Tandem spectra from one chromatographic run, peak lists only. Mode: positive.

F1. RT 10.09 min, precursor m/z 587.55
[587.55, 999], [200.95, 367], [250.99, 182], [173.08, 179], [226.96, 179], [385.19, 160], [424.85, 157], [148.93, 155], [390.86, 149], [158.97, 144], [244.93, 133], [587.38, 133], [587.49, 119], [375.25, 117], [407.85, 117], [585.40, 117], [347.21, 114], [558.41, 114], [276.94, 111], [193.08, 106], [587.42, 106], [235.14, 103]

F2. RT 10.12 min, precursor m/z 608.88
[200.95, 999], [265.96, 150], [336.93, 143], [132.96, 105], [135.01, 98], [560.25, 98], [201.00, 96], [535.73, 96], [226.96, 92], [158.96, 87], [556.84, 87], [132.98, 85], [267.12, 85], [398.87, 85], [309.90, 84], [519.86, 80], [605.42, 77], [201.97, 75], [96.09, 73], [244.94, 73], [606.44, 73], [249.14, 71]

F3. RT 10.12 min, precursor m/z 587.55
[587.56, 999], [587.42, 219], [140.97, 186], [137.06, 181], [448.88, 153], [277.18, 150], [176.94, 143], [391.85, 141], [226.96, 136], [336.93, 134], [381.14, 134], [583.89, 134], [337.94, 124], [158.97, 122], [228.96, 122], [245.95, 119], [248.90, 117], [386.95, 114], [510.31, 114], [585.35, 114], [232.92, 112], [244.97, 112]

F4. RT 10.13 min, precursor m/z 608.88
[200.95, 999], [226.95, 474], [311.31, 252], [575.36, 242], [135.01, 235], [218.96, 232], [336.94, 232], [174.95, 225], [437.19, 225], [284.28, 218], [265.96, 208], [294.95, 205], [158.96, 201], [337.93, 201], [90.98, 194], [300.89, 191], [606.42, 188], [221.97, 184], [268.94, 184], [151.03, 181], [240.29, 177], [606.89, 170]

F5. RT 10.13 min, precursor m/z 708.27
[158.96, 999], [226.95, 941], [667.23, 935], [669.24, 574], [670.24, 535], [668.25, 451], [129.99, 445], [570.30, 419], [567.84, 406], [120.00, 374], [200.96, 361], [416.87, 361], [531.88, 354], [573.76, 354], [492.84, 348], [537.38, 342], [216.92, 335], [228.97, 335], [527.31, 335], [437.87, 329], [362.93, 322], [341.31, 316]

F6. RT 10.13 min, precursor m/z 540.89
[200.95, 999], [129.99, 829], [537.61, 348], [164.97, 336], [158.97, 292], [538.41, 276], [538.63, 272], [221.97, 269], [131.00, 265], [491.45, 265], [179.08, 257], [270.98, 249], [230.94, 233], [538.60, 233], [539.29, 229], [469.23, 217], [334.20, 213], [366.82, 209], [226.96, 201], [161.11, 197], [537.70, 197], [250.08, 194]

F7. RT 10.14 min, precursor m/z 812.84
[150.13, 999], [474.95, 651], [184.08, 646], [226.95, 560], [404.92, 550], [336.93, 525], [270.98, 449], [208.00, 404], [430.91, 404], [294.95, 363], [406.95, 348], [401.93, 343], [200.95, 333], [744.90, 328], [690.74, 318], [158.97, 308], [493.98, 303], [546.83, 303], [130.15, 298], [307.13, 298], [407.14, 288], [716.25, 288]

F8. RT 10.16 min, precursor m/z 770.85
[226.95, 999], [362.93, 749], [768.60, 650], [430.92, 400], [184.07, 236], [294.94, 199], [770.63, 150], [770.60, 135], [235.13, 129], [524.83, 121], [158.99, 115], [710.52, 115], [158.96, 111], [228.96, 111], [488.86, 111], [703.55, 111], [767.54, 109], [506.35, 105], [723.73, 105], [243.94, 103], [498.84, 103], [120.96, 101]

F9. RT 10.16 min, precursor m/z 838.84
[226.95, 999], [430.92, 985], [362.93, 727], [294.94, 406], [768.60, 290], [158.96, 241], [566.91, 227], [498.91, 198], [835.60, 189], [769.61, 175], [618.83, 156], [404.90, 149], [703.66, 146], [835.68, 146], [200.95, 142], [754.38, 139], [301.22, 137], [713.78, 137], [158.10, 135], [682.77, 135], [834.51, 135], [290.16, 125]

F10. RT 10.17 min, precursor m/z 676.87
[200.95, 999], [336.93, 932], [226.95, 552], [270.98, 338], [265.96, 289], [268.94, 285], [566.84, 253], [295.94, 246], [404.92, 243], [367.91, 225], [362.93, 204], [135.01, 197], [340.01, 193], [491.86, 190], [242.92, 186], [676.51, 186], [244.92, 179], [673.37, 179], [366.92, 176], [415.19, 176], [158.96, 169], [474.36, 169]

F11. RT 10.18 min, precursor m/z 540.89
[200.95, 999], [135.00, 835], [537.62, 699], [537.58, 658], [538.62, 527], [197.97, 434], [172.12, 249], [270.99, 245], [160.97, 236], [283.33, 236], [390.88, 223], [538.56, 223], [475.27, 219], [253.13, 211], [361.94, 211], [539.28, 211], [336.93, 207], [364.29, 198], [268.97, 185], [405.91, 177], [130.00, 169], [226.26, 169]

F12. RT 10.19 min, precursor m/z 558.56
[308.91, 999], [216.93, 885], [226.95, 871], [558.56, 771], [400.85, 578], [332.89, 485], [355.14, 450], [366.92, 435], [484.83, 435], [312.88, 428], [382.84, 428], [217.95, 421], [220.06, 421], [144.93, 385], [357.24, 385], [200.96, 378], [230.93, 378], [493.36, 371], [221.12, 364], [218.91, 335], [285.05, 335], [558.62, 335]

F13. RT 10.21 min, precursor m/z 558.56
[558.56, 999], [240.92, 852], [226.95, 786], [158.97, 720], [308.91, 639], [358.15, 631], [230.94, 532], [137.07, 508], [376.90, 491], [309.91, 483], [445.20, 475], [200.95, 459], [366.90, 442], [251.12, 434], [452.84, 418], [380.87, 410], [370.87, 401], [177.07, 393], [382.31, 393], [390.34, 393], [558.43, 369], [161.02, 360]

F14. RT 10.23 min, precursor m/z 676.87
[336.93, 999], [200.95, 892], [404.92, 474], [265.96, 390], [226.95, 350], [338.93, 279], [216.93, 247], [201.96, 243], [99.59, 231], [228.95, 231], [382.31, 227], [405.92, 227], [493.01, 227], [268.94, 215], [498.83, 215], [635.50, 207], [158.96, 199], [292.19, 199], [492.89, 195], [135.00, 191], [273.18, 191], [407.96, 191]

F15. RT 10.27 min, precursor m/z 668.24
[226.95, 999], [540.88, 760], [668.26, 742], [265.96, 663], [326.89, 619], [362.93, 566], [592.31, 557], [486.85, 539], [336.93, 521], [135.00, 504], [583.90, 495], [394.88, 486], [466.28, 486], [560.82, 477], [430.92, 460], [666.45, 460], [668.33, 451], [239.97, 433], [294.94, 424], [501.90, 416], [508.86, 416], [602.82, 416]

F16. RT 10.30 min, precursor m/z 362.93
[158.97, 999], [363.24, 502], [232.06, 421], [269.30, 402], [90.98, 396], [336.16, 389], [149.12, 371], [363.22, 352], [169.60, 308], [213.10, 308], [230.09, 308], [318.25, 302], [226.95, 289], [346.20, 258], [360.38, 239], [235.13, 214], [92.62, 207], [182.90, 138], [362.70, 113], [102.34, 50]

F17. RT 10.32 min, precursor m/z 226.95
[166.06, 999], [139.06, 503], [140.05, 482], [169.07, 426], [227.15, 426], [224.13, 342]

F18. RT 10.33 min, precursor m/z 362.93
[158.97, 999], [363.20, 579], [187.14, 475], [247.09, 441], [90.98, 344], [297.17, 337], [344.24, 337], [350.16, 337], [159.97, 310], [363.17, 310], [333.15, 303], [161.03, 289], [242.06, 289], [240.05, 282], [301.90, 262], [226.95, 255], [363.25, 248], [305.17, 241], [361.15, 241], [278.91, 234], [346.17, 214], [282.88, 200]

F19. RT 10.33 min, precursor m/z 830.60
[150.13, 999], [226.95, 135], [151.13, 121], [216.93, 99], [556.88, 90], [184.08, 88], [158.96, 80], [656.38, 66], [430.91, 63], [120.09, 59], [255.06, 58], [107.97, 57], [791.19, 57], [284.92, 56], [595.80, 55], [159.96, 52], [561.86, 52], [352.90, 51], [153.11, 49], [404.93, 48], [591.32, 48], [286.90, 47]

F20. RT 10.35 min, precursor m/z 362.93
[158.97, 999], [90.98, 610], [226.96, 574], [363.24, 295], [232.05, 253], [240.05, 211], [271.12, 208], [92.05, 188], [177.09, 178], [150.13, 169], [230.06, 169], [242.06, 165], [363.19, 159], [363.32, 159], [207.00, 156], [148.11, 152], [164.08, 149], [241.06, 146], [361.22, 146], [303.08, 143], [107.08, 127], [179.00, 117]

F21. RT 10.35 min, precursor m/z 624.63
[624.63, 999], [311.29, 437], [226.96, 375], [200.95, 271], [340.36, 261], [158.97, 245], [216.93, 181], [558.49, 167], [559.49, 146], [341.36, 123], [104.02, 111], [491.25, 106], [150.98, 104], [340.41, 102], [358.36, 102], [573.84, 99], [292.18, 92], [341.36, 90], [624.78, 90], [482.55, 86], [265.18, 85], [286.95, 85]

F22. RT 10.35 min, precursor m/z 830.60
[150.13, 999], [226.95, 472], [184.08, 375], [294.94, 258], [698.76, 236], [430.92, 217], [200.95, 205], [385.18, 205], [185.08, 180], [236.98, 177], [639.84, 177], [284.91, 174], [352.90, 174], [151.13, 168], [665.79, 168], [497.36, 161], [209.07, 158], [320.95, 158], [362.92, 155], [693.80, 155], [703.50, 155], [158.97, 152]

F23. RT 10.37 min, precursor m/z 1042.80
[634.87, 999], [702.88, 745], [226.96, 591], [770.84, 563], [566.89, 508], [430.92, 491], [498.91, 491], [158.96, 392], [810.24, 364], [879.84, 359], [791.81, 353], [566.92, 348], [235.15, 337], [835.74, 320], [953.64, 315], [635.87, 304], [567.90, 298], [862.77, 292], [431.92, 287], [878.46, 281], [362.93, 276], [838.84, 276]

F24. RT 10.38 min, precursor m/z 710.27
[669.24, 999], [667.25, 943], [670.24, 776], [135.00, 768], [668.24, 761], [226.96, 713], [708.26, 685], [710.27, 622], [158.97, 510], [708.54, 461], [243.95, 454], [686.26, 426], [671.32, 419], [129.98, 405], [687.29, 384], [613.17, 377], [312.04, 370], [228.95, 356], [574.87, 356], [193.00, 342], [234.90, 342], [354.91, 342]

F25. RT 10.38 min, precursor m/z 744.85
[336.93, 999], [200.95, 811], [404.92, 599], [226.95, 509], [184.07, 505], [270.97, 415], [265.96, 362], [741.56, 324], [643.93, 279], [362.92, 275], [242.93, 268], [124.05, 260], [294.95, 256], [709.38, 230], [158.96, 226], [179.10, 226], [333.97, 226], [613.34, 226], [480.55, 222], [606.53, 222], [405.91, 219], [526.81, 215]

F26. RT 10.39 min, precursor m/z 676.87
[200.95, 999], [336.93, 652], [226.95, 435], [404.92, 347], [265.97, 257], [268.95, 183], [633.44, 175], [318.95, 172], [522.83, 162], [447.27, 159], [538.79, 159], [362.94, 156], [174.94, 151], [129.99, 140], [575.86, 138], [199.98, 135], [270.98, 135], [271.98, 135], [202.67, 132], [457.03, 127], [200.60, 125], [184.07, 122]

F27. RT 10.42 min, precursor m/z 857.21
[226.95, 999], [184.07, 428], [270.98, 319], [150.13, 314], [312.03, 301], [445.97, 292], [362.95, 284], [566.91, 279], [855.22, 279], [376.92, 266], [517.94, 266], [216.93, 262], [242.93, 253], [378.93, 253], [786.60, 249], [608.34, 244], [104.11, 240], [158.96, 240], [743.78, 240], [559.81, 236], [446.90, 231], [379.91, 227]

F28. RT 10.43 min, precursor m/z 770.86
[226.95, 999], [362.93, 493], [430.91, 477], [294.94, 452], [158.96, 305], [184.08, 256], [227.95, 167], [605.76, 123], [164.01, 121], [366.20, 111], [432.95, 109], [413.26, 101], [480.57, 99], [431.94, 95], [218.91, 94], [491.92, 87], [767.49, 87], [589.80, 85], [622.84, 85], [364.94, 84], [235.14, 82], [129.99, 80]

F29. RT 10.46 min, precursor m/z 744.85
[472.90, 999], [226.96, 866], [469.92, 605], [471.93, 572], [540.90, 539], [333.95, 516], [542.94, 444], [404.92, 416], [744.61, 405], [294.90, 400], [744.82, 383], [223.10, 366], [184.08, 361], [406.95, 361], [616.80, 328], [632.30, 328], [634.79, 328], [207.14, 322], [673.28, 305], [430.92, 300], [336.93, 294], [338.93, 294]

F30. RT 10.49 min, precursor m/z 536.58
[536.60, 999], [200.95, 432], [284.30, 415], [226.95, 362], [536.69, 312], [197.97, 296], [226.25, 259], [264.26, 259], [223.06, 255], [279.16, 238], [285.34, 238], [298.93, 230], [324.99, 230], [266.97, 226], [271.11, 226], [265.96, 218], [374.35, 214], [281.07, 210], [510.86, 210], [179.07, 206], [218.17, 197], [352.92, 197]

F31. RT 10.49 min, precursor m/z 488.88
[219.06, 999], [216.92, 773], [303.23, 763], [175.04, 742], [240.92, 742], [164.15, 680], [159.97, 670], [236.99, 649], [106.96, 639], [158.97, 597], [175.95, 556], [262.90, 546], [342.85, 536], [177.03, 515], [179.07, 515], [215.99, 494], [487.36, 484], [312.88, 464], [487.32, 453], [226.95, 443], [282.91, 443], [298.91, 433]

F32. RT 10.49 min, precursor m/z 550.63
[550.63, 999], [226.96, 574], [516.28, 283], [257.18, 279], [174.96, 271], [262.11, 263], [129.99, 251], [476.20, 251], [202.96, 243], [298.91, 235], [260.94, 214], [464.52, 214], [208.94, 210], [270.92, 210], [490.68, 206], [282.32, 202], [158.97, 198], [221.13, 194], [472.84, 186], [550.39, 178], [536.51, 174], [480.29, 170]

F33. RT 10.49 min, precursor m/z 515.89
[158.96, 999], [174.95, 427], [197.08, 316], [361.17, 296], [243.03, 286], [399.36, 286], [135.00, 276], [150.07, 266], [224.97, 266], [355.07, 236], [383.25, 226], [414.84, 226], [471.48, 221], [230.93, 216], [333.22, 216], [200.96, 211], [317.35, 211], [312.13, 196], [462.85, 191], [513.42, 191], [243.93, 176], [372.89, 176]

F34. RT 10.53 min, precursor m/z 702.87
[226.95, 999], [362.93, 325], [158.96, 165], [294.94, 119], [430.91, 101], [184.07, 100], [227.96, 85], [566.84, 85], [566.91, 84], [363.95, 82], [227.64, 74], [289.07, 69], [359.88, 64], [226.59, 63], [270.98, 63], [265.96, 62], [478.82, 61], [498.82, 60], [596.81, 58], [434.89, 57], [483.85, 57], [297.00, 56]

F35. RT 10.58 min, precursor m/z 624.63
[624.63, 999], [340.36, 881], [226.95, 833], [311.29, 471], [200.95, 459], [218.93, 398], [158.96, 288], [342.37, 276], [436.88, 268], [284.91, 264], [123.10, 260], [362.94, 244], [235.17, 240], [135.00, 235], [314.90, 231], [358.36, 223], [310.90, 219], [216.93, 215], [282.31, 215], [330.89, 211], [153.05, 203], [249.91, 203]

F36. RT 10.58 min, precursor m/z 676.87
[200.95, 999], [265.96, 678], [226.95, 564], [336.93, 508], [158.96, 447], [129.99, 410], [269.95, 276], [270.98, 272], [294.95, 256], [458.86, 252], [388.84, 231], [197.98, 227], [268.95, 223], [201.96, 219], [337.50, 219], [150.07, 215], [225.00, 211], [403.33, 211], [135.01, 203], [449.33, 199], [465.98, 199], [155.18, 195]

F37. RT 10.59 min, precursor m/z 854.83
[226.95, 999], [362.92, 589], [430.92, 589], [150.13, 500], [719.85, 470], [244.94, 410], [650.90, 404], [265.96, 380], [174.94, 369], [472.92, 363], [768.77, 345], [788.77, 345], [673.82, 339], [755.27, 333], [515.90, 327], [534.86, 327], [242.93, 321], [584.86, 321], [321.94, 315], [808.60, 315], [343.19, 309], [227.95, 297]

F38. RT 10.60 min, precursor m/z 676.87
[336.93, 999], [200.96, 630], [226.95, 553], [472.91, 430], [404.92, 401], [265.96, 363], [337.93, 209], [474.95, 199], [270.98, 193], [470.17, 190], [334.97, 177], [474.92, 170], [338.92, 167], [362.92, 167], [401.93, 167], [503.41, 164], [676.53, 164], [360.04, 154], [294.93, 151], [158.96, 148], [575.31, 148], [617.19, 148]

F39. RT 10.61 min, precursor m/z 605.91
[200.96, 999], [226.96, 680], [265.96, 428], [129.99, 284], [336.94, 277], [106.97, 214], [150.13, 207], [299.92, 203], [605.67, 189], [242.94, 186], [243.93, 186], [158.97, 182], [174.70, 179], [347.23, 179], [605.56, 179], [167.03, 175], [252.92, 175], [268.94, 172], [362.94, 172], [542.51, 168], [132.99, 161], [215.40, 161]

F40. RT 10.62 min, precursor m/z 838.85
[226.95, 999], [430.92, 734], [294.94, 406], [362.93, 373], [498.91, 192], [363.93, 168], [472.91, 123], [648.79, 119], [184.07, 117], [106.95, 112], [680.89, 110], [158.96, 108], [364.93, 106], [329.24, 104], [200.95, 101], [431.93, 95], [433.93, 95], [208.00, 93], [655.82, 93], [638.77, 88], [658.11, 88], [658.84, 88]

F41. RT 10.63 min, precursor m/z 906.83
[226.95, 999], [498.91, 884], [430.92, 772], [362.93, 361], [363.93, 240], [132.99, 223], [158.97, 200], [677.30, 200], [749.23, 197], [198.97, 191], [521.85, 181], [265.97, 177], [396.99, 177], [174.94, 174], [786.34, 174], [563.82, 171], [431.91, 168], [697.39, 158], [724.08, 158], [817.11, 158], [270.98, 155], [420.89, 155]

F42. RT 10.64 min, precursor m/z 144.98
[123.96, 999], [121.97, 982], [131.96, 932], [103.96, 836], [133.96, 634], [105.95, 561], [131.06, 410]

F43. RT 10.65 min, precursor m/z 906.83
[226.95, 999], [430.92, 752], [498.90, 731], [566.90, 533], [634.88, 324], [432.91, 279], [352.92, 271], [815.70, 226], [362.94, 219], [158.96, 198], [200.95, 188], [223.09, 188], [396.90, 188], [704.83, 185], [838.87, 185], [650.82, 178], [636.95, 174], [265.96, 171], [567.88, 171], [567.92, 171], [846.65, 171], [680.74, 167]

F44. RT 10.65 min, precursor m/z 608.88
[200.95, 999], [158.96, 332], [226.96, 329], [243.94, 319], [265.96, 269], [336.93, 240], [162.95, 231], [576.38, 231], [606.66, 218], [266.97, 202], [466.87, 196], [135.00, 190], [413.27, 187], [176.98, 183], [224.14, 180], [606.40, 180], [242.94, 177], [283.05, 174], [357.15, 174], [268.96, 171], [606.89, 171], [201.96, 158]

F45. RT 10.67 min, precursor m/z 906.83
[226.95, 999], [498.91, 893], [430.92, 753], [362.92, 723], [566.90, 419], [634.88, 295], [431.93, 249], [566.87, 228], [294.94, 206], [664.79, 188], [270.98, 173], [368.19, 173], [192.91, 161], [567.90, 161], [184.07, 158], [216.93, 158], [500.91, 155], [499.92, 152], [502.91, 152], [566.89, 149], [771.59, 149], [764.75, 143]

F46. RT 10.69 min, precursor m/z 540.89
[200.95, 999], [158.97, 235], [135.01, 233], [129.99, 159], [541.11, 147], [265.96, 140], [493.55, 136], [203.00, 134], [270.98, 128], [226.95, 122], [281.15, 120], [537.65, 120], [336.93, 118], [246.90, 114], [321.14, 107], [334.85, 105], [269.14, 103], [421.85, 103], [436.49, 99], [442.80, 97], [241.91, 95], [466.88, 95]

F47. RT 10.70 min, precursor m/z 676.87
[270.98, 999], [336.93, 987], [404.92, 939], [226.95, 885], [158.97, 584], [362.94, 536], [474.94, 512], [401.94, 433], [228.96, 409], [200.95, 403], [135.00, 373], [643.45, 355], [150.13, 349], [265.97, 343], [471.16, 343], [227.95, 331], [458.85, 313], [472.91, 313], [338.97, 307], [516.98, 277], [583.89, 277], [406.97, 271]

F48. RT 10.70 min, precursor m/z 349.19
[349.18, 999], [322.15, 178], [303.19, 166], [143.95, 148], [291.15, 96], [349.24, 44]

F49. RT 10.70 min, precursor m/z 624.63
[624.63, 999], [226.95, 548], [216.92, 429], [135.00, 279], [340.19, 229], [506.08, 197], [270.98, 194], [90.97, 191], [339.17, 188], [352.90, 188], [340.36, 182], [301.22, 172], [253.09, 169], [158.97, 166], [308.90, 166], [420.89, 166], [217.00, 163], [566.63, 163], [218.91, 160], [294.94, 160], [418.99, 160], [530.85, 160]

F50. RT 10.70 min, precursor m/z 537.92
[200.95, 999], [129.99, 216], [197.97, 198], [265.97, 186], [537.61, 186], [158.96, 183], [536.33, 139], [286.30, 131], [192.01, 120], [301.22, 116], [343.22, 112], [225.11, 102], [490.85, 98], [520.55, 98], [492.56, 96], [535.30, 90], [130.99, 88], [264.93, 88], [535.38, 86], [198.98, 84], [208.95, 84], [218.93, 84]

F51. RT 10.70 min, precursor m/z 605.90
[200.95, 999], [265.96, 543], [226.95, 394], [158.96, 367], [336.93, 209], [288.89, 203], [436.46, 185], [520.82, 179], [475.34, 170], [228.96, 167], [135.00, 165], [175.96, 165], [250.12, 162], [573.44, 162], [404.91, 153], [566.43, 150], [159.22, 144], [603.44, 144], [282.08, 141], [227.96, 135], [198.98, 132], [281.22, 132]

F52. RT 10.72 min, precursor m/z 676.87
[226.95, 999], [336.93, 827], [200.95, 572], [404.91, 400], [270.99, 385], [362.93, 378], [265.96, 332], [337.94, 313], [472.91, 313], [296.21, 259], [553.88, 248], [268.94, 244], [405.92, 233], [430.91, 217], [316.16, 214], [435.89, 214], [470.94, 210], [475.95, 206], [639.43, 206], [674.59, 206], [268.96, 202], [389.23, 198]

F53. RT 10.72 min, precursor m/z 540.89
[200.95, 999], [135.00, 322], [226.94, 319], [197.97, 316], [538.63, 257], [537.61, 247], [239.96, 231], [130.99, 169], [201.96, 166], [294.94, 160], [420.86, 160], [538.63, 160], [466.85, 153], [132.99, 150], [129.99, 146], [293.16, 146], [541.13, 146], [510.35, 143], [197.99, 140], [382.87, 140], [522.53, 140], [201.16, 133]

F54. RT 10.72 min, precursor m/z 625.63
[226.95, 999], [158.97, 568], [341.36, 347], [240.92, 340], [354.09, 326], [625.65, 315], [340.37, 291], [625.57, 291], [216.92, 266], [200.96, 228], [150.13, 224], [384.34, 221], [135.01, 217], [352.91, 217], [106.95, 214], [336.93, 210], [230.93, 203], [622.42, 200], [270.98, 196], [366.94, 196], [311.29, 193], [270.11, 189]

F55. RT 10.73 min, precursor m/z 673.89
[200.96, 999], [336.93, 954], [265.96, 819], [226.95, 758], [236.19, 266], [135.01, 258], [269.96, 250], [239.96, 233], [638.77, 233], [404.92, 221], [301.21, 217], [276.93, 201], [470.16, 201], [389.16, 197], [466.92, 197], [531.53, 197], [221.13, 192], [228.96, 192], [545.43, 192], [636.20, 192], [336.76, 184], [609.79, 184]

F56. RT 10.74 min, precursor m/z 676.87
[336.93, 999], [265.97, 537], [404.92, 440], [406.96, 377], [200.95, 314], [401.93, 305], [226.95, 295], [472.91, 286], [514.89, 207], [437.18, 204], [430.92, 201], [270.98, 195], [401.90, 192], [405.93, 182], [609.39, 179], [619.34, 179], [198.12, 170], [611.50, 160], [565.87, 157], [268.94, 148], [562.33, 148], [227.95, 145]

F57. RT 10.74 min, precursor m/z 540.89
[200.95, 999], [135.00, 465], [158.96, 430], [129.99, 320], [226.95, 270], [399.87, 200], [437.49, 195], [282.32, 189], [215.26, 168], [268.94, 163], [232.93, 157], [328.18, 154], [197.98, 148], [265.96, 145], [403.21, 142], [484.56, 142], [537.60, 142], [240.92, 139], [270.98, 139], [239.09, 136], [330.90, 131], [481.84, 131]

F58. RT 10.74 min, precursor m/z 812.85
[150.13, 999], [336.93, 404], [226.95, 371], [270.98, 322], [472.91, 318], [265.97, 315], [123.04, 252], [200.95, 189], [401.93, 170], [294.95, 154], [184.08, 152], [315.22, 152], [809.61, 152], [742.55, 149], [133.99, 138], [542.94, 135], [540.87, 128], [158.97, 126], [403.95, 126], [404.91, 126], [465.21, 117], [741.57, 117]

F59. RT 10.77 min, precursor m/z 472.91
[200.95, 999], [158.97, 308], [271.03, 206], [470.24, 196], [226.96, 157], [197.97, 154], [271.99, 154], [269.00, 137], [470.31, 137], [209.08, 134], [268.94, 134], [202.96, 127], [352.97, 127], [135.00, 124], [172.12, 124], [226.95, 124], [230.05, 119], [265.97, 117], [266.97, 114], [470.38, 114], [471.09, 114], [133.98, 109]

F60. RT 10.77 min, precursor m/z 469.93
[129.99, 999], [200.95, 468], [197.98, 461], [158.97, 397], [293.13, 391], [260.11, 352], [207.12, 333], [467.80, 314], [226.95, 295], [133.03, 275], [467.53, 243], [218.92, 237], [277.19, 237], [399.23, 218], [376.92, 166], [314.44, 38]

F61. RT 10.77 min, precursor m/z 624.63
[226.96, 999], [624.63, 533], [311.30, 401], [340.36, 398], [216.92, 343], [622.02, 313], [336.93, 303], [263.13, 245], [366.91, 208], [281.95, 196], [218.93, 190], [255.93, 187], [158.96, 175], [451.24, 175], [265.21, 172], [624.38, 169], [270.11, 162], [310.29, 159], [621.44, 156], [283.27, 153], [107.96, 150], [312.30, 150]

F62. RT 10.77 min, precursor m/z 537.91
[158.97, 999], [200.95, 775], [226.95, 610], [129.99, 495], [537.62, 390], [298.93, 364], [268.30, 360], [209.08, 292], [303.01, 284], [265.97, 275], [282.32, 262], [494.55, 262], [536.33, 254], [227.96, 224], [398.89, 203], [310.94, 195], [198.95, 190], [537.57, 190], [105.00, 186], [310.92, 186], [359.15, 186], [422.86, 182]

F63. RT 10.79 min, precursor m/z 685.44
[685.44, 999], [226.95, 660], [135.00, 359], [288.89, 342], [132.99, 261], [208.89, 253], [394.90, 253], [344.99, 249], [324.08, 236], [275.18, 232], [200.95, 228], [312.04, 224], [195.12, 220], [619.54, 220], [619.13, 216], [242.96, 212], [382.27, 208], [514.48, 208], [167.07, 200], [422.89, 200], [627.60, 200], [158.97, 196]

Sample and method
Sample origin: Homo sapiens
Instrument: maXis
Preparation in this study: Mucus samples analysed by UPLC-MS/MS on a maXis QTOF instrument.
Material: sinus mucus
Data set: CF sinusitis samples
MassIVE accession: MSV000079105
